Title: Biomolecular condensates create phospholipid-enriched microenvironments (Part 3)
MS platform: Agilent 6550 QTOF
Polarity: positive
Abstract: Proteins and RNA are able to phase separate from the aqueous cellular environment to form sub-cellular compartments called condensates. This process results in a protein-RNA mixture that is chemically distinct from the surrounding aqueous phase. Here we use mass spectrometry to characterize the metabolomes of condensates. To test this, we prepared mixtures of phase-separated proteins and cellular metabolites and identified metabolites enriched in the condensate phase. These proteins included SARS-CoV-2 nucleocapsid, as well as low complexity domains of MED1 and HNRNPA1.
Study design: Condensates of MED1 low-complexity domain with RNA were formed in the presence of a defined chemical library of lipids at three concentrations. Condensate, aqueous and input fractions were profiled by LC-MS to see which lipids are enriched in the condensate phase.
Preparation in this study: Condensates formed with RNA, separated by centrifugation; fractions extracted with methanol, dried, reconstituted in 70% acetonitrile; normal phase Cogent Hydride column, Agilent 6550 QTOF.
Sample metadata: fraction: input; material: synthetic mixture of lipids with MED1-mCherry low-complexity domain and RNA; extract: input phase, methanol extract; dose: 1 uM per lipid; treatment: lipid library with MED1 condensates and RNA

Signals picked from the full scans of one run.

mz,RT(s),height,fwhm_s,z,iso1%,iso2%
260.186,1564,7.7e3,10,-,-,-
349.136,1566,3.5e4,11,-,-,-
283.260,1566,1.4e4,12,-,-,-
211.163,1566,1.1e4,13,-,-,-
279.224,1566,1.1e4,13,-,-,-
231.168,1566,9.1e3,15,-,-,-
191.137,1566,9.0e3,13,-,-,-
274.194,1566,8.6e3,11,-,-,-
215.159,1566,7.8e3,12,-,-,-
275.196,1566,5.9e3,9,-,-,-
346.005,1567,4.2e4,11,1,18,-
141.086,1567,3.2e4,13,-,-,-
219.168,1567,3.2e4,13,-,-,-
247.125,1567,2.9e4,13,-,-,-
342.221,1567,2.7e4,11,-,-,-
213.179,1567,2.2e4,13,-,-,-
183.096,1567,2.1e4,13,-,-,-
199.163,1567,1.8e4,14,-,-,-
207.169,1567,1.7e4,13,-,-,-
127.070,1567,1.6e4,13,-,-,-
324.211,1567,1.5e4,10,-,-,-
358.218,1567,1.5e4,14,-,-,-
282.238,1567,1.4e4,11,-,-,-
167.101,1567,1.3e4,13,-,-,-
261.216,1567,1.3e4,11,-,-,-
254.141,1567,1.2e4,11,-,-,-
228.227,1567,1.1e4,15,-,-,-
232.150,1567,1.1e4,14,-,-,-
331.182,1567,1.0e4,11,-,-,-
143.101,1567,9.5e3,11,-,-,-
243.162,1567,8.8e3,10,-,-,-
181.080,1567,8.5e3,13,-,-,-
183.132,1567,8.5e3,13,-,-,-
210.151,1567,8.4e3,15,-,-,-
139.106,1567,7.9e3,5,-,-,-
285.129,1567,7.8e3,11,-,-,-
153.122,1567,7.7e3,12,-,-,-
279.187,1568,4.2e4,11,-,-,-
331.094,1568,3.4e4,11,-,-,-
138.086,1568,2.8e4,13,-,-,-
205.081,1568,2.3e4,13,-,-,-
255.153,1568,2.2e4,13,-,-,-
191.100,1568,2.1e4,13,-,-,-
303.195,1568,2.0e4,13,-,-,-
153.085,1568,1.8e4,13,-,-,-
214.085,1568,1.7e4,13,-,-,-
181.117,1568,1.5e4,13,-,-,-
245.184,1568,1.5e4,13,-,-,-
253.171,1568,1.4e4,13,-,-,-
275.231,1568,1.3e4,13,-,-,-
123.075,1568,1.2e4,11,-,-,-
179.138,1568,1.1e4,15,-,-,-
207.133,1568,8.9e3,11,-,-,-
344.205,1568,8.8e3,10,-,-,-
327.073,1568,8.7e3,13,-,-,-
303.264,1568,8.4e3,14,-,-,-
150.021,1568,8.2e3,11,-,-,-
249.179,1570,4.1e4,13,1,21,-
249.216,1570,3.7e4,13,-,-,-
299.157,1570,3.6e4,13,1,23,-
163.033,1570,3.6e4,13,-,-,-
162.094,1570,3.3e4,13,-,-,-
224.123,1570,3.3e4,13,-,-,-
328.207,1570,3.0e4,11,-,-,-
285.165,1570,2.8e4,13,-,-,-
213.143,1570,2.5e4,13,-,-,-
197.076,1570,2.3e4,13,-,-,-
163.070,1570,2.2e4,13,-,-,-
420.328,1570,2.0e4,13,-,-,-
314.091,1570,1.9e4,13,-,-,-
259.194,1570,1.8e4,14,-,-,-
179.065,1570,1.7e4,13,-,-,-
273.214,1570,1.7e4,10,-,-,-
287.230,1570,1.6e4,13,-,-,-
289.243,1570,1.5e4,11,-,-,-
247.220,1570,1.5e4,13,-,-,-
242.170,1570,1.5e4,13,-,-,-
279.263,1570,1.5e4,13,-,-,-
233.185,1570,1.5e4,16,-,-,-
340.209,1570,1.4e4,13,-,-,-
195.169,1570,1.3e4,11,-,-,-
109.059,1570,1.2e4,11,-,-,-
275.250,1570,1.1e4,11,-,-,-
211.199,1570,1.0e4,13,-,-,-
278.258,1570,9.9e3,17,-,-,-
239.227,1570,9.1e3,13,-,-,-
255.188,1570,8.2e3,12,-,-,-
207.096,1570,8.1e3,11,-,-,-
292.269,1570,8.0e3,13,-,-,-
149.090,1570,6.4e3,8,-,-,-
201.143,1570,6.3e3,8,-,-,-
267.153,1571,4.2e4,13,1,21,-
215.123,1571,4.0e4,13,-,-,-
265.247,1571,3.4e4,13,-,-,-
204.108,1571,3.3e4,13,-,-,-
341.192,1571,2.1e4,13,-,-,-
269.242,1571,2.1e4,11,-,-,-
195.132,1571,1.7e4,13,-,-,-
175.106,1571,1.6e4,13,-,-,-
239.193,1571,1.4e4,13,-,-,-
185.148,1571,1.3e4,11,-,-,-
256.185,1571,1.3e4,15,-,-,-
181.153,1571,1.2e4,11,-,-,-
173.083,1571,1.2e4,13,-,-,-
229.082,1571,1.2e4,13,-,-,-
261.179,1571,1.2e4,11,-,-,-
281.243,1571,1.1e4,11,-,-,-
122.091,1571,1.0e4,11,-,-,-
229.174,1571,1.0e4,30,-,-,-
247.163,1571,9.9e3,13,-,-,-
167.065,1571,9.1e3,11,-,-,-
113.055,1571,8.0e3,13,-,-,-
205.115,1571,7.9e3,12,-,-,-
334.166,1571,6.9e3,7,-,-,-
643.166,1572,9.2e3,39,-,-,-
267.118,1573,4.1e4,13,-,-,-
177.083,1573,3.8e4,13,-,-,-
267.188,1573,2.1e4,11,-,-,-
187.091,1573,2.1e4,13,-,-,-
211.092,1573,1.6e4,11,-,-,-
201.107,1573,1.2e4,16,-,-,-
253.210,1573,1.2e4,13,-,-,-
190.102,1573,9.7e3,13,-,-,-
270.138,1573,9.3e3,11,-,-,-
137.091,1573,9.1e3,13,-,-,-
119.082,1573,9.0e3,13,-,-,-
105.028,1573,8.1e3,13,-,-,-
217.078,1573,7.2e3,11,-,-,-
169.116,1573,6.7e3,10,-,-,-
137.054,1574,2.7e4,13,-,-,-
241.210,1574,2.6e4,13,-,-,-
123.039,1574,1.6e4,13,-,-,-
227.123,1574,1.5e4,13,-,-,-
210.115,1574,1.4e4,13,-,-,-
177.122,1574,1.2e4,11,-,-,-
217.115,1574,1.1e4,13,-,-,-
170.084,1574,1.1e4,11,-,-,-
133.045,1574,1.1e4,13,-,-,-
281.204,1574,1.0e4,11,-,-,-
313.140,1574,1.0e4,11,-,-,-
298.197,1574,7.9e3,10,-,-,-
266.250,1574,7.9e3,12,-,-,-
348.181,1574,7.4e3,13,-,-,-
267.262,1574,6.9e3,13,-,-,-
296.212,1575,3.8e4,13,-,-,-
269.169,1575,3.7e4,13,-,-,-
333.162,1575,2.9e4,14,-,-,-
313.189,1575,2.5e4,13,1,26,-
323.180,1575,2.5e4,11,-,-,-
205.153,1575,2.5e4,13,-,-,-
291.260,1575,2.4e4,13,-,-,-
282.273,1575,2.3e4,13,-,-,-
255.226,1575,2.1e4,11,-,-,-
261.236,1575,1.7e4,14,-,-,-
187.067,1575,1.7e4,13,-,-,-
213.107,1575,1.5e4,11,-,-,-
193.117,1575,1.5e4,13,-,-,-
265.209,1575,1.3e4,11,-,-,-
268.222,1575,1.3e4,11,-,-,-
179.101,1575,1.3e4,13,-,-,-
211.126,1575,1.3e4,13,-,-,-
281.169,1575,1.2e4,13,-,-,-
163.105,1575,1.1e4,11,-,-,-
267.225,1575,1.0e4,11,-,-,-
269.202,1575,1.0e4,13,-,-,-
241.140,1575,9.8e3,13,-,-,-
199.091,1575,9.6e3,16,-,-,-
280.255,1575,7.9e3,14,-,-,-
363.159,1578,2.0e4,33,-,-,-
359.086,1578,1.7e4,26,-,-,-
268.229,1578,1.3e4,154,-,-,-
229.181,1578,9.5e3,10,-,-,-
344.212,1578,8.5e3,16,-,-,-
356.244,1579,4.0e4,79,1,28,-
46.065,1579,3.3e4,105,-,-,-
213.149,1579,2.4e4,154,-,-,-
155.107,1579,1.8e4,154,-,-,-
273.221,1579,1.6e4,154,-,-,-
102.128,1579,1.5e4,16,-,-,-
170.129,1579,8.5e3,5,-,-,-
250.189,1579,8.3e3,15,-,-,-
270.207,1580,2.6e4,120,-,-,-
341.198,1580,2.5e4,156,-,-,-
239.128,1580,2.4e4,10,-,-,-
283.266,1580,1.6e4,22,-,-,-
245.190,1580,1.4e4,156,-,-,-
340.215,1580,1.4e4,154,-,-,-
167.107,1580,1.3e4,154,-,-,-
211.206,1580,1.1e4,66,-,-,-
347.070,1580,9.4e3,13,-,-,-
296.218,1582,3.7e4,154,-,-,-
299.163,1582,3.2e4,156,-,-,-
347.184,1582,3.1e4,154,-,-,-
282.280,1582,2.5e4,154,-,-,-
203.141,1582,2.5e4,10,-,-,-
213.186,1582,2.2e4,154,-,-,-
371.260,1582,2.2e4,49,-,-,-
287.237,1582,1.8e4,156,-,-,-
247.227,1582,1.5e4,54,-,-,-
291.230,1582,1.4e4,7,-,-,-
270.144,1582,1.1e4,33,-,-,-
207.139,1582,9.4e3,8,-,-,-
121.052,1582,9.0e3,10,-,-,-
267.153,1583,4.1e4,17,-,-,-
249.179,1583,4.0e4,17,-,-,-
269.169,1583,4.0e4,17,-,-,-
338.228,1583,3.9e4,17,1,32,-
322.232,1583,3.7e4,17,-,-,-
327.201,1583,3.2e4,17,-,-,-
347.177,1583,3.2e4,17,-,-,-
46.060,1583,3.1e4,17,-,-,-
247.124,1583,2.8e4,17,-,-,-
270.200,1583,2.7e4,17,-,-,-
269.241,1583,2.0e4,17,-,-,-
153.085,1583,1.9e4,17,-,-,-
123.039,1583,1.7e4,17,-,-,-
273.215,1583,1.7e4,17,-,-,-
213.107,1583,1.7e4,17,-,-,-
155.101,1583,1.6e4,17,-,-,-
193.116,1583,1.6e4,17,-,-,-
242.170,1583,1.4e4,17,-,-,-
339.222,1583,1.2e4,17,-,-,-
228.227,1583,1.1e4,17,-,-,-
281.204,1583,1.1e4,17,-,-,-
133.045,1583,1.1e4,17,-,-,-
111.075,1583,1.0e4,17,-,-,-
137.090,1583,1.0e4,17,-,-,-
99.039,1583,9.8e3,17,-,-,-
247.131,1584,2.8e4,156,-,-,-
255.159,1584,2.3e4,154,-,-,-
420.333,1584,2.1e4,156,-,-,-
211.133,1584,1.3e4,154,-,-,-
279.230,1584,1.2e4,156,-,-,-
143.107,1584,1.1e4,70,-,-,-
323.242,1584,1.0e4,39,-,-,-
331.189,1584,1.0e4,27,-,-,-
217.159,1584,9.2e3,10,-,-,-
303.270,1584,8.8e3,10,-,-,-
181.086,1584,8.7e3,10,-,-,-
249.222,1585,3.9e4,154,-,-,-
331.102,1585,3.1e4,154,-,-,-
242.176,1585,1.4e4,154,-,-,-
253.216,1585,1.4e4,154,-,-,-
275.166,1585,1.2e4,154,-,-,-
267.232,1585,1.1e4,154,-,-,-
346.005,1586,4.0e4,17,-,-,-
316.078,1586,3.6e4,17,-,-,-
261.103,1586,3.2e4,17,-,-,-
227.195,1586,2.8e4,17,-,-,-
282.274,1586,2.5e4,17,-,-,-
245.183,1586,1.4e4,14,-,-,-
185.148,1586,1.4e4,17,-,-,-
261.216,1586,1.3e4,17,-,-,-
227.123,1586,1.3e4,17,-,-,-
346.067,1586,1.3e4,17,-,-,-
254.141,1586,1.2e4,17,-,-,-
198.151,1586,1.1e4,17,-,-,-
270.137,1586,9.7e3,17,-,-,-
101.054,1586,9.0e3,8,-,-,-
250.182,1586,8.9e3,10,-,-,-
183.132,1586,8.7e3,10,-,-,-
205.160,1587,2.4e4,154,-,-,-
258.177,1587,1.5e4,154,-,-,-
170.090,1587,1.0e4,30,-,-,-
121.064,1587,9.9e3,30,-,-,-
183.139,1587,9.7e3,20,-,-,-
210.157,1587,9.3e3,33,-,-,-
274.203,1587,9.1e3,16,-,-,-
247.169,1587,9.1e3,16,-,-,-
195.096,1588,3.3e4,17,-,-,-
259.193,1588,1.9e4,17,-,-,-
175.106,1588,1.8e4,17,-,-,-
109.096,1588,1.5e4,17,-,-,-
211.126,1588,1.2e4,17,-,-,-
269.202,1588,1.0e4,10,-,-,-
327.073,1588,9.2e3,14,-,-,-
181.080,1588,9.2e3,10,-,-,-
210.151,1588,8.9e3,8,-,-,-
139.106,1588,8.4e3,8,-,-,-
215.122,1589,4.0e4,17,-,-,-
296.211,1589,3.7e4,17,1,24,-
265.247,1589,3.4e4,17,-,-,-
291.260,1589,2.4e4,17,-,-,-
239.122,1589,2.4e4,12,-,-,-
205.081,1589,2.3e4,17,-,-,-
187.091,1589,2.2e4,17,-,-,-
267.188,1589,2.0e4,17,-,-,-
261.236,1589,1.7e4,17,-,-,-
289.243,1589,1.6e4,17,-,-,-
282.239,1589,1.4e4,17,-,-,-
181.153,1589,1.3e4,17,-,-,-
253.210,1589,1.3e4,17,-,-,-
266.178,1589,1.2e4,17,-,-,-
250.107,1589,1.2e4,17,-,-,-
121.045,1589,1.1e4,17,-,-,-
217.152,1589,9.4e3,17,-,-,-
241.173,1589,8.2e3,10,-,-,-
224.130,1590,3.6e4,154,-,-,-
344.116,1590,2.8e4,154,-,-,-
323.186,1590,2.6e4,154,-,-,-
163.076,1590,2.5e4,154,-,-,-
255.195,1590,8.7e3,44,-,-,-
119.088,1590,8.4e3,15,-,-,-
177.083,1591,4.0e4,17,-,-,-
249.216,1591,3.8e4,17,-,-,-
163.034,1591,3.7e4,17,-,-,-
255.153,1591,2.4e4,17,-,-,-
199.164,1591,1.8e4,17,-,-,-
171.096,1591,1.7e4,17,-,-,-
280.158,1591,1.6e4,17,-,-,-
292.193,1591,1.3e4,17,-,-,-
251.122,1591,1.3e4,17,-,-,-
102.086,1591,1.1e4,17,-,-,-
281.243,1591,1.1e4,17,-,-,-
261.179,1591,1.0e4,17,-,-,-
323.236,1591,1.0e4,15,-,-,-
331.183,1591,9.6e3,17,-,-,-
167.066,1591,8.7e3,7,-,-,-
179.072,1592,1.8e4,154,-,-,-
342.227,1593,2.6e4,154,-,-,-
187.097,1593,2.4e4,154,-,-,-
255.233,1593,2.3e4,154,-,-,-
339.227,1593,1.2e4,63,-,-,-
327.079,1593,9.7e3,32,-,-,-
344.109,1593,2.6e4,17,-,-,-
183.096,1593,2.1e4,17,-,-,-
420.327,1593,2.0e4,17,-,-,-
236.091,1593,1.7e4,17,-,-,-
179.065,1593,1.7e4,17,-,-,-
127.070,1593,1.6e4,17,-,-,-
279.263,1593,1.5e4,17,-,-,-
217.116,1593,1.4e4,17,-,-,-
179.101,1593,1.3e4,17,-,-,-
211.163,1593,1.1e4,17,-,-,-
247.089,1593,1.1e4,15,-,-,-
179.137,1593,1.1e4,17,-,-,-
233.149,1593,1.0e4,10,-,-,-
143.101,1593,9.9e3,17,-,-,-
190.101,1593,8.9e3,17,-,-,-
107.044,1594,3.4e4,17,-,-,-
328.206,1594,3.2e4,17,-,-,-
227.154,1594,2.8e4,17,-,-,-
342.222,1594,2.6e4,17,-,-,-
213.143,1594,2.6e4,17,-,-,-
220.136,1594,2.6e4,17,-,-,-
303.195,1594,1.9e4,17,-,-,-
195.132,1594,1.8e4,17,-,-,-
287.230,1594,1.7e4,17,-,-,-
247.220,1594,1.5e4,17,-,-,-
210.116,1594,1.5e4,10,-,-,-
233.185,1594,1.5e4,17,-,-,-
177.122,1594,1.4e4,17,-,-,-
253.172,1594,1.3e4,17,-,-,-
281.169,1594,1.2e4,17,-,-,-
229.082,1594,1.2e4,9,-,-,-
270.170,1594,1.1e4,12,-,-,-
268.222,1594,1.1e4,17,-,-,-
215.157,1594,1.1e4,17,-,-,-
143.075,1594,9.4e3,17,-,-,-
327.208,1595,3.5e4,154,-,-,-
153.092,1595,2.1e4,154,-,-,-
259.199,1595,1.9e4,90,-,-,-
211.099,1595,1.7e4,154,-,-,-
279.269,1595,1.6e4,154,-,-,-
181.123,1595,1.5e4,154,-,-,-
254.148,1595,1.4e4,152,-,-,-
251.129,1595,1.2e4,154,-,-,-
97.065,1595,8.7e3,17,-,-,-
269.248,1596,2.1e4,154,-,-,-
261.242,1596,1.8e4,156,-,-,-
358.224,1596,1.6e4,156,-,-,-
217.159,1596,9.9e3,7,-,-,-
233.117,1596,8.7e3,22,-,-,-
271.197,1598,9.4e3,7,-,-,-
291.230,1598,1.4e4,28,-,-,-
303.270,1598,9.9e3,38,-,-,-
107.050,1599,3.4e4,154,-,-,-
315.153,1599,2.3e4,37,-,-,-
175.112,1599,1.8e4,152,-,-,-
250.114,1599,1.2e4,154,-,-,-
215.164,1599,9.8e3,54,-,-,-
155.071,1600,3.3e4,154,-,-,-
205.087,1600,2.5e4,154,-,-,-
210.194,1600,2.4e4,154,-,-,-
207.175,1600,2.0e4,154,-,-,-
195.175,1600,1.5e4,154,-,-,-
229.089,1600,1.2e4,92,-,-,-
205.122,1600,9.5e3,27,-,-,-
274.204,1600,8.9e3,13,-,-,-
121.051,1600,8.7e3,10,-,-,-
181.086,1600,8.0e3,7,-,-,-
265.254,1602,3.3e4,154,-,-,-
213.113,1602,1.8e4,154,-,-,-
123.045,1602,1.7e4,154,-,-,-
201.089,1602,1.6e4,154,-,-,-
177.057,1602,9.7e3,69,-,-,-
207.103,1602,7.7e3,7,-,-,-
328.213,1603,3.1e4,154,-,-,-
291.267,1603,2.5e4,156,-,-,-
99.081,1603,8.8e3,9,-,-,-
